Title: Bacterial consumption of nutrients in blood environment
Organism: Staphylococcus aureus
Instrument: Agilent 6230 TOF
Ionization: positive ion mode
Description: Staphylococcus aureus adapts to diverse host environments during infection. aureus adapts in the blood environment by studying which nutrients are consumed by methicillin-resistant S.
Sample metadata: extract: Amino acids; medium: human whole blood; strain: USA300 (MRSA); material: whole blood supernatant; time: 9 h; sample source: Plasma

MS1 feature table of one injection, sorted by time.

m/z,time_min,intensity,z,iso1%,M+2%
213.568,12.30,2.1e4,-,-,-
147.002,12.30,1.7e4,-,-,-
353.127,12.30,1.6e4,-,-,-
185.553,12.30,1.3e4,-,-,-
194.059,12.30,1.1e4,-,-,-
391.074,12.30,1.1e4,-,-,-
105.997,12.30,1.1e4,-,-,-
253.114,12.30,1.0e4,-,-,-
136.014,12.30,1.0e4,-,-,-
158.082,12.30,8.4e3,-,-,-
115.553,12.30,8.0e3,-,-,-
517.252,12.30,7.1e3,-,-,-
170.063,12.31,1.9e4,-,-,-
282.039,12.31,1.4e4,-,-,-
62.023,12.31,1.2e4,-,-,-
121.556,12.31,8.1e3,-,-,-
134.061,12.33,2.5e4,-,-,-
129.025,12.33,2.2e4,-,-,-
317.037,12.33,2.2e4,-,-,-
356.055,12.33,1.1e4,-,-,-
142.114,12.33,9.9e3,-,-,-
267.109,12.33,9.2e3,-,-,-
281.001,12.33,8.3e3,-,-,-
205.563,12.33,7.5e3,-,-,-
444.985,12.33,7.3e3,-,-,-
196.099,12.33,7.2e3,-,-,-
159.075,12.33,6.8e3,-,-,-
155.529,12.35,2.5e4,-,-,-
193.557,12.35,1.4e4,-,-,-
216.088,12.35,1.4e4,-,-,-
277.105,12.35,1.0e4,-,-,-
68.021,12.35,8.9e3,-,-,-
167.087,12.35,8.4e3,-,-,-
165.036,12.35,7.7e3,-,-,-
266.175,12.35,7.3e3,-,-,-
520.347,12.35,6.9e3,-,-,-
344.042,12.35,6.8e3,-,-,-
298.014,12.36,3.4e4,-,-,-
217.103,12.36,1.9e4,-,-,-
163.578,12.36,1.3e4,-,-,-
301.049,12.36,1.0e4,-,-,-
160.579,12.36,6.9e3,-,-,-
151.073,12.38,3.8e4,-,-,-
205.055,12.38,3.1e4,-,-,-
130.004,12.38,1.9e4,-,-,-
273.112,12.38,1.2e4,-,-,-
310.059,12.38,1.2e4,-,-,-
319.021,12.38,9.0e3,-,-,-
233.109,12.40,1.8e4,-,-,-
208.561,12.40,1.3e4,-,-,-
196.555,12.40,1.3e4,-,-,-
194.060,12.40,1.1e4,-,-,-
280.181,12.40,6.6e3,-,-,-
159.020,12.41,1.9e4,-,-,-
56.976,12.41,1.6e4,-,-,-
249.096,12.41,1.4e4,-,-,-
237.009,12.41,1.4e4,-,-,-
286.541,12.41,1.3e4,-,-,-
155.009,12.41,1.2e4,-,-,-
266.029,12.41,1.1e4,-,-,-
319.147,12.41,9.8e3,-,-,-
113.040,12.41,9.6e3,-,-,-
150.517,12.41,8.8e3,-,-,-
150.572,12.41,8.1e3,-,-,-
133.560,12.41,8.0e3,-,-,-
198.121,12.41,8.0e3,-,-,-
265.033,12.41,7.7e3,-,-,-
228.501,12.41,7.5e3,-,-,-
203.059,12.43,3.7e4,-,-,-
317.131,12.43,3.5e4,1,20,-
163.519,12.43,3.4e4,-,-,-
217.045,12.43,3.2e4,-,-,-
300.115,12.43,2.9e4,-,-,-
263.088,12.43,2.8e4,-,-,-
134.058,12.43,2.7e4,-,-,-
246.072,12.43,2.5e4,-,-,-
283.101,12.43,2.2e4,-,-,-
272.086,12.43,2.1e4,-,-,-
278.034,12.43,1.7e4,-,-,-
179.540,12.43,1.6e4,-,-,-
196.038,12.43,1.5e4,-,-,-
249.099,12.43,1.4e4,-,-,-
253.109,12.43,1.2e4,-,-,-
113.982,12.43,1.1e4,-,-,-
191.546,12.43,1.0e4,-,-,-
143.506,12.43,9.1e3,-,-,-
377.051,12.43,8.8e3,-,-,-
269.526,12.43,8.7e3,-,-,-
339.037,12.43,7.4e3,-,-,-
290.122,12.43,7.3e3,-,-,-
175.146,12.43,6.9e3,-,-,-
340.955,12.43,6.7e3,-,-,-
116.054,12.45,3.3e4,-,-,-
204.545,12.45,3.1e4,-,-,-
389.047,12.45,2.3e4,-,-,-
372.032,12.45,2.1e4,-,-,-
214.921,12.45,2.1e4,-,-,-
134.496,12.45,2.0e4,-,-,-
262.106,12.45,1.9e4,-,-,-
288.116,12.45,1.7e4,-,-,-
